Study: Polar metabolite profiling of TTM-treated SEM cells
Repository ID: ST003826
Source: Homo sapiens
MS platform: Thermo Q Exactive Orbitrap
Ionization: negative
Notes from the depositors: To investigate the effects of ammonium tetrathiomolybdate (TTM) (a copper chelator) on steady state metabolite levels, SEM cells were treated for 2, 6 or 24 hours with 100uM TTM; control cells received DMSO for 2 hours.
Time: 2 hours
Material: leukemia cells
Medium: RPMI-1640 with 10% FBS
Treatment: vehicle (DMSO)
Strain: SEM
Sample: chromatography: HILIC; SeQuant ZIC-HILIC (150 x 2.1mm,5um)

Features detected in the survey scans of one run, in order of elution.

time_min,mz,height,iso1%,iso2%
1.58,815.029,7.6e5,-,-
1.58,410.978,6.9e5,-,-
1.58,105.751,6.4e5,-,-
1.58,94.753,6.1e5,-,-
1.58,301.129,5.5e5,-,-
1.58,122.991,5.4e5,-,-
1.58,530.287,5.2e5,-,-
1.58,334.000,4.4e5,-,-
1.58,217.976,4.4e5,-,-
1.58,241.144,4.0e5,-,-
1.58,486.939,3.4e5,-,-
1.58,423.231,3.2e5,-,-
1.58,277.144,2.9e5,-,-
1.58,873.672,2.6e5,-,-
1.58,816.541,2.5e5,-,-
1.60,335.008,2.2e6,-,-
1.60,265.143,2.1e6,19,-
1.60,274.002,1.6e6,-,-
1.60,309.170,1.4e6,24,-
1.60,522.920,1.3e6,37,-
1.60,259.118,1.2e6,-,-
1.60,123.998,1.1e6,-,-
1.60,185.968,8.9e5,-,-
1.60,228.021,8.1e5,-,-
1.60,168.966,8.0e5,-,-
1.60,822.579,7.7e5,-,-
1.60,351.004,7.3e5,-,-
1.60,388.060,7.3e5,-,-
1.60,151.981,6.8e5,-,-
1.60,794.552,6.6e5,-,-
1.60,87.009,6.0e5,-,-
1.60,223.028,5.8e5,-,-
1.60,331.139,5.6e5,-,-
1.60,221.154,5.5e5,-,-
1.60,341.060,5.4e5,-,-
1.60,285.170,5.1e5,-,-
1.60,290.990,4.9e5,-,-
1.60,179.017,4.6e5,-,-
1.60,227.016,4.6e5,-,-
1.60,205.159,4.3e5,-,-
1.60,237.149,4.1e5,-,-
1.60,316.010,3.9e5,-,-
1.60,257.989,3.6e5,-,-
1.60,503.972,3.5e5,-,-
1.60,141.092,3.3e5,-,-
1.60,230.994,3.3e5,-,-
1.60,273.134,2.9e5,-,-
1.60,269.211,2.6e5,-,-
1.62,283.154,2.6e6,25,-
1.62,267.159,2.3e6,18,-
1.62,269.139,1.9e6,19,-
1.62,180.012,1.8e6,-,-
1.62,299.149,1.7e6,20,-
1.62,212.002,1.0e6,-,-
1.62,317.160,9.6e5,-,-
1.62,239.128,9.2e5,-,-
1.62,365.988,9.2e5,-,-
1.62,195.139,7.3e5,-,-
1.62,315.144,7.1e5,-,-
1.62,223.170,6.3e5,-,-
1.62,225.149,5.7e5,-,-
1.62,153.990,5.0e5,-,-
1.62,107.991,4.2e5,-,-
1.62,277.990,3.8e5,-,-
1.62,239.165,3.6e5,-,-
1.62,351.217,3.6e5,-,-
1.62,500.277,3.2e5,-,-
1.62,150.014,2.7e5,-,-
1.62,480.308,2.4e5,-,-
1.64,255.159,9.9e5,-,-
1.64,301.165,8.8e5,-,-
1.64,101.061,8.1e5,-,-
1.64,226.008,6.3e5,-,-
1.64,287.149,6.1e5,-,-
1.64,456.973,5.0e5,-,-
1.64,639.899,4.8e5,-,-
1.64,352.980,4.4e5,-,-
1.64,325.165,2.9e5,-,-
1.64,255.123,2.8e5,-,-
1.64,834.586,2.5e5,-,-
1.64,893.577,2.3e5,-,-
1.64,146.024,2.2e5,-,-
1.64,834.624,2.1e5,-,-
1.64,285.206,2.1e5,-,-
1.66,258.007,1.4e6,-,-
1.66,849.609,1.1e6,-,-
1.66,209.154,5.5e5,-,-
1.66,223.133,5.3e5,-,-
1.66,806.593,5.2e5,-,-
1.66,582.341,4.3e5,-,-
1.66,714.509,4.0e5,-,-
1.66,181.087,3.2e5,-,-
1.66,753.566,3.1e5,-,-
1.66,207.139,3.0e5,-,-
1.66,233.154,2.4e5,-,-
1.66,354.101,2.1e5,-,-
1.68,550.961,1.2e6,-,-
1.68,211.134,8.6e5,-,-
1.68,551.956,5.5e5,-,-
1.68,199.134,4.6e5,-,-
